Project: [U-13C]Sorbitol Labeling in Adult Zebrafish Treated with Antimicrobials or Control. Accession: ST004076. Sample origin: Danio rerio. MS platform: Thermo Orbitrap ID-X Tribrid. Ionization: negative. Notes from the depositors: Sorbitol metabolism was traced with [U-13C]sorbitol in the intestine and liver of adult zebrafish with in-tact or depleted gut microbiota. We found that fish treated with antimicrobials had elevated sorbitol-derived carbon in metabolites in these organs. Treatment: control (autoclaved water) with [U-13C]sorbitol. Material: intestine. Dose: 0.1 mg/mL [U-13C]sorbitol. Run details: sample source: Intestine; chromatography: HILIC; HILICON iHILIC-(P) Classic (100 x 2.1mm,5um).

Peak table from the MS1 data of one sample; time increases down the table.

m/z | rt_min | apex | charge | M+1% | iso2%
101.025 | 10.60 | 4.3e3 | - | - | -
245.125 | 10.60 | 3.9e3 | - | - | -
111.009 | 10.61 | 4.6e3 | - | - | -
123.902 | 10.62 | 1.0e5 | - | - | -
98.025 | 10.62 | 4.8e3 | - | - | -
125.900 | 10.64 | 4.7e4 | - | - | -
78.959 | 10.65 | 9.6e4 | - | - | -
114.936 | 10.65 | 2.3e4 | - | - | -
171.008 | 10.65 | 1.2e4 | - | - | -
111.009 | 10.65 | 5.3e3 | - | - | -
365.002 | 10.68 | 4.4e3 | - | - | -
260.125 | 10.68 | 3.4e3 | - | - | -
141.020 | 10.69 | 2.3e4 | - | - | -
343.020 | 10.69 | 1.0e4 | 1 | 6 | -
111.009 | 10.69 | 4.2e3 | - | - | -
234.002 | 10.69 | 3.7e3 | - | - | -
78.959 | 10.70 | 1.1e5 | - | - | -
253.009 | 10.70 | 1.9e4 | 1 | 6 | -
335.013 | 10.70 | 4.4e3 | - | - | -
87.003 | 10.70 | 4.0e3 | - | - | -
301.023 | 10.70 | 3.7e3 | - | - | -
173.009 | 10.73 | 7.2e3 | - | - | -
171.012 | 10.74 | 6.9e3 | - | - | -
205.035 | 10.74 | 5.4e3 | - | - | -
323.029 | 10.75 | 4.8e4 | 1 | 7 | 2
188.056 | 10.76 | 3.7e3 | - | - | -
131.036 | 10.76 | 3.4e3 | - | - | -
88.004 | 10.78 | 4.8e3 | - | - | -
75.009 | 10.78 | 4.1e3 | - | - | -
125.900 | 10.79 | 3.5e4 | - | - | -
253.050 | 10.80 | 2.4e4 | 1 | 6 | 3
87.009 | 10.80 | 4.4e3 | - | - | -
274.141 | 10.81 | 5.4e3 | 1 | 13 | -
547.122 | 10.81 | 3.9e3 | - | - | -
216.137 | 10.81 | 3.4e3 | 1 | 14 | -
68.996 | 10.82 | 2.1e4 | - | - | -
119.024 | 10.82 | 7.9e3 | - | - | -
157.125 | 10.82 | 3.7e3 | - | - | -
189.053 | 10.83 | 6.8e3 | 1 | 12 | -
201.997 | 10.83 | 6.0e3 | - | - | -
216.135 | 10.83 | 3.7e3 | - | - | -
171.041 | 10.84 | 8.0e4 | 1 | 3 | -
124.017 | 10.84 | 4.1e4 | - | - | -
125.900 | 10.84 | 3.9e4 | - | - | -
189.052 | 10.84 | 1.2e4 | - | - | -
121.032 | 10.84 | 3.9e3 | - | - | -
118.023 | 10.85 | 9.9e4 | - | - | -
78.959 | 10.85 | 7.4e4 | - | - | -
99.009 | 10.85 | 3.2e4 | - | - | -
89.025 | 10.88 | 1.2e5 | - | - | -
112.988 | 10.89 | 6.9e3 | - | - | -
201.997 | 10.89 | 5.3e3 | - | - | -
115.041 | 10.89 | 3.5e3 | - | - | -
125.900 | 10.90 | 3.2e4 | - | - | -
118.993 | 10.90 | 9.3e3 | - | - | -
241.059 | 10.91 | 6.6e3 | - | - | -
201.998 | 10.91 | 3.7e3 | - | - | -
140.016 | 10.92 | 9.8e3 | - | - | -
73.031 | 10.92 | 4.5e3 | - | - | -
127.898 | 10.92 | 3.6e3 | - | - | -
68.996 | 10.93 | 2.7e4 | - | - | -
222.015 | 10.94 | 2.1e4 | - | - | -
99.009 | 10.94 | 2.1e4 | 1 | 3 | -
239.034 | 10.94 | 2.0e4 | - | - | -
281.031 | 10.94 | 1.1e4 | - | - | -
241.061 | 10.94 | 4.3e3 | - | - | -
156.947 | 10.94 | 3.9e3 | - | - | -
99.009 | 10.95 | 8.4e3 | 1 | 8 | -
303.013 | 10.95 | 4.6e3 | - | - | -
142.016 | 10.95 | 4.6e3 | - | - | -
304.018 | 10.95 | 3.8e3 | - | - | -
171.043 | 10.95 | 3.4e3 | - | - | -
162.984 | 10.96 | 8.5e3 | - | - | -
125.900 | 10.98 | 3.3e4 | - | - | -
131.035 | 11.00 | 1.0e5 | 1 | 2 | -
229.012 | 11.00 | 4.1e4 | 1 | 3 | -
245.126 | 11.00 | 3.5e4 | 1 | 5 | -
75.009 | 11.00 | 5.6e3 | - | - | -
89.025 | 11.01 | 1.2e5 | - | - | -
174.041 | 11.01 | 3.2e4 | - | - | -
168.991 | 11.01 | 3.0e4 | 1 | 3 | -
87.045 | 11.02 | 3.5e3 | - | - | -
222.046 | 11.02 | 3.4e3 | - | - | -
174.041 | 11.03 | 2.7e4 | - | - | -
222.044 | 11.03 | 4.6e3 | - | - | -
259.971 | 11.03 | 3.3e3 | - | - | -
237.989 | 11.04 | 1.4e4 | - | - | -
217.005 | 11.04 | 9.5e3 | - | - | -
114.937 | 11.04 | 7.1e3 | - | - | -
89.025 | 11.05 | 1.1e5 | - | - | -
140.918 | 11.07 | 7.3e3 | - | - | -
130.088 | 11.08 | 4.1e3 | - | - | -
217.120 | 11.09 | 2.8e4 | - | - | -
194.951 | 11.09 | 6.0e3 | - | - | -
140.919 | 11.09 | 3.9e3 | - | - | -
275.125 | 11.10 | 3.7e3 | - | - | -
216.930 | 11.11 | 9.7e3 | - | - | -
80.963 | 11.11 | 3.8e3 | - | - | -
292.925 | 11.12 | 1.2e5 | - | - | -
98.974 | 11.12 | 2.5e4 | - | - | -
390.901 | 11.12 | 9.6e3 | - | - | -
141.014 | 11.12 | 5.5e3 | - | - | -
131.036 | 11.12 | 3.8e3 | - | - | -
73.030 | 11.12 | 3.7e3 | - | - | -
198.920 | 11.12 | 3.4e3 | - | - | -
445.018 | 11.13 | 1.1e4 | 1 | 14 | -
216.928 | 11.14 | 1.2e4 | - | - | -
174.948 | 11.14 | 8.7e3 | - | - | -
198.918 | 11.14 | 5.3e3 | - | - | -
272.933 | 11.14 | 4.2e3 | - | - | -
178.973 | 11.15 | 8.9e4 | 1 | 1 | -
174.947 | 11.16 | 1.4e4 | - | - | -
412.883 | 11.16 | 6.3e3 | - | - | -
300.049 | 11.18 | 1.4e4 | 1 | 9 | -
156.992 | 11.18 | 1.2e4 | - | - | -
314.906 | 11.18 | 7.5e3 | - | - | -
260.125 | 11.21 | 1.6e4 | 1 | 11 | -
239.016 | 11.24 | 1.1e4 | 1 | 7 | 11
159.965 | 11.24 | 5.4e3 | - | - | -
239.018 | 11.25 | 5.6e3 | 1 | 14 | -
89.025 | 11.26 | 1.2e5 | - | - | -
125.900 | 11.26 | 3.6e4 | - | - | -
89.025 | 11.28 | 1.2e5 | 1 | 1 | -
88.040 | 11.28 | 9.9e3 | - | - | -
182.012 | 11.28 | 3.5e3 | - | - | -
336.887 | 11.28 | 3.3e3 | - | - | -
112.988 | 11.29 | 6.8e3 | - | - | -
274.141 | 11.29 | 5.8e3 | - | - | -
161.045 | 11.30 | 4.2e3 | - | - | -
298.931 | 11.31 | 3.6e3 | - | - | -
89.025 | 11.34 | 1.2e5 | 1 | 1 | -
125.900 | 11.34 | 3.8e4 | - | - | -
333.060 | 11.34 | 4.4e3 | - | - | -
121.031 | 11.34 | 4.0e3 | - | - | -
68.996 | 11.35 | 3.4e4 | - | - | -
115.040 | 11.36 | 5.4e3 | - | - | -
113.989 | 11.37 | 4.3e3 | - | - | -
260.975 | 11.37 | 4.2e3 | - | - | -
111.020 | 11.38 | 3.5e3 | - | - | -
394.129 | 11.39 | 4.8e3 | 1 | 18 | -
306.076 | 11.39 | 3.8e3 | - | - | -
118.993 | 11.40 | 1.1e4 | - | - | -
125.900 | 11.41 | 3.5e4 | - | - | -
141.013 | 11.42 | 5.4e3 | - | - | -
143.991 | 11.42 | 4.1e3 | - | - | -
217.120 | 11.44 | 4.7e3 | - | - | -
121.031 | 11.45 | 3.7e3 | - | - | -
111.020 | 11.45 | 3.4e3 | - | - | -
229.012 | 11.47 | 6.2e4 | 1 | 3 | -
223.020 | 11.47 | 7.1e3 | - | - | -
125.900 | 11.48 | 3.7e4 | - | - | -
114.936 | 11.48 | 2.6e4 | - | - | -
103.040 | 11.49 | 3.2e4 | - | - | -
146.966 | 11.50 | 7.2e4 | - | - | -
255.075 | 11.50 | 1.0e4 | - | - | -
113.000 | 11.51 | 3.4e3 | - | - | -
182.989 | 11.52 | 1.0e5 | - | - | -
156.991 | 11.52 | 2.4e4 | - | - | -
73.030 | 11.53 | 3.1e4 | - | - | -
558.065 | 11.53 | 7.8e3 | 1 | 21 | -
127.001 | 11.55 | 3.6e3 | - | - | -
134.866 | 11.56 | 4.4e3 | - | - | -
120.038 | 11.58 | 1.4e4 | - | - | -
129.019 | 11.59 | 4.8e4 | 1 | 3 | -
211.031 | 11.60 | 1.1e4 | 1 | 14 | -
314.013 | 11.60 | 4.3e3 | - | - | -
116.935 | 11.61 | 4.2e3 | - | - | -
221.060 | 11.62 | 8.4e3 | 1 | 10 | -
192.018 | 11.63 | 4.1e4 | - | - | -
68.996 | 11.63 | 3.4e4 | - | - | -
177.040 | 11.63 | 6.9e3 | - | - | -
322.044 | 11.63 | 6.4e3 | - | - | -
120.981 | 11.63 | 5.3e3 | - | - | -
421.065 | 11.63 | 4.8e3 | - | - | -
232.010 | 11.64 | 2.8e4 | 1 | 4 | -
229.013 | 11.64 | 4.5e3 | - | - | -
146.024 | 11.64 | 4.2e3 | - | - | -
141.012 | 11.66 | 3.6e3 | - | - | -
151.043 | 11.66 | 3.4e3 | - | - | -
121.031 | 11.67 | 4.4e3 | - | - | -
210.036 | 11.67 | 3.8e3 | - | - | -
94.981 | 11.68 | 4.1e4 | - | - | -
125.900 | 11.68 | 3.9e4 | - | - | -
445.053 | 11.70 | 1.2e4 | - | - | -
201.025 | 11.70 | 7.4e3 | - | - | -
255.233 | 11.71 | 2.5e4 | - | - | -
270.101 | 11.71 | 6.2e3 | - | - | -
628.056 | 11.72 | 2.0e4 | 1 | 18 | -
67.343 | 11.72 | 1.1e4 | - | - | -
67.342 | 11.72 | 8.3e3 | - | - | -
132.868 | 11.72 | 6.8e3 | - | - | -
241.011 | 11.72 | 6.6e3 | - | - | -
141.014 | 11.72 | 6.2e3 | - | - | -
149.944 | 11.72 | 4.6e3 | - | - | -
130.087 | 11.73 | 3.0e4 | - | - | -
303.035 | 11.73 | 2.3e4 | 2 | 19 | -
293.176 | 11.73 | 1.4e4 | - | - | -
111.020 | 11.74 | 4.3e3 | - | - | -
78.959 | 11.75 | 1.2e5 | - | - | -
143.035 | 11.76 | 6.2e3 | - | - | -
